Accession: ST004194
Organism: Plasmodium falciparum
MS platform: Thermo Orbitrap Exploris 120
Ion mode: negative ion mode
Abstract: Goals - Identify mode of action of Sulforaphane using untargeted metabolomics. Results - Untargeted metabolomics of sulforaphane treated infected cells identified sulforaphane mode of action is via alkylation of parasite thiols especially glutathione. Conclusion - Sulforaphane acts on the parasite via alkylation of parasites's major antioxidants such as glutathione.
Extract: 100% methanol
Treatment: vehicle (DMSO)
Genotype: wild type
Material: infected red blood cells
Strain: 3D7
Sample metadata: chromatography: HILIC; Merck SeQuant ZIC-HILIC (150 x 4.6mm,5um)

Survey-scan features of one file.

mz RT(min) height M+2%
371.219 6.77 1.5e5 -
589.328 6.79 2.6e5 -
187.061 6.79 8.1e4 -
286.079 6.80 1.1e5 -
178.051 6.86 1.8e5 -
280.236 6.86 9.2e4 -
218.103 6.89 4.8e5 -
260.104 6.92 9.0e4 -
73.029 6.95 1.2e5 -
139.007 6.95 6.8e4 -
522.268 6.95 6.4e4 -
219.044 6.97 1.3e5 -
549.305 6.97 1.1e5 -
547.317 6.98 3.0e5 -
132.012 6.98 2.0e5 -
591.343 7.00 4.8e5 -
243.081 7.00 1.8e5 -
460.143 7.00 1.7e5 -
927.560 7.01 2.7e5 -
93.020 7.01 6.9e4 -
795.434 7.03 2.1e5 -
194.906 7.03 2.1e5 -
581.278 7.03 9.2e4 -
567.271 7.03 6.4e4 -
200.002 7.08 5.1e5 -
652.339 7.08 4.6e5 -
213.124 7.09 1.1e5 -
341.146 7.11 2.0e5 -
888.585 7.11 7.7e4 -
300.135 7.12 2.3e5 -
878.507 7.12 8.5e4 -
244.130 7.12 8.0e4 -
185.082 7.14 2.6e5 -
326.124 7.14 9.0e4 -
195.033 7.15 3.2e5 -
93.020 7.15 6.5e4 -
143.916 7.17 2.0e5 -
71.014 7.17 1.8e5 -
308.057 7.17 1.2e5 -
499.252 7.17 1.1e5 -
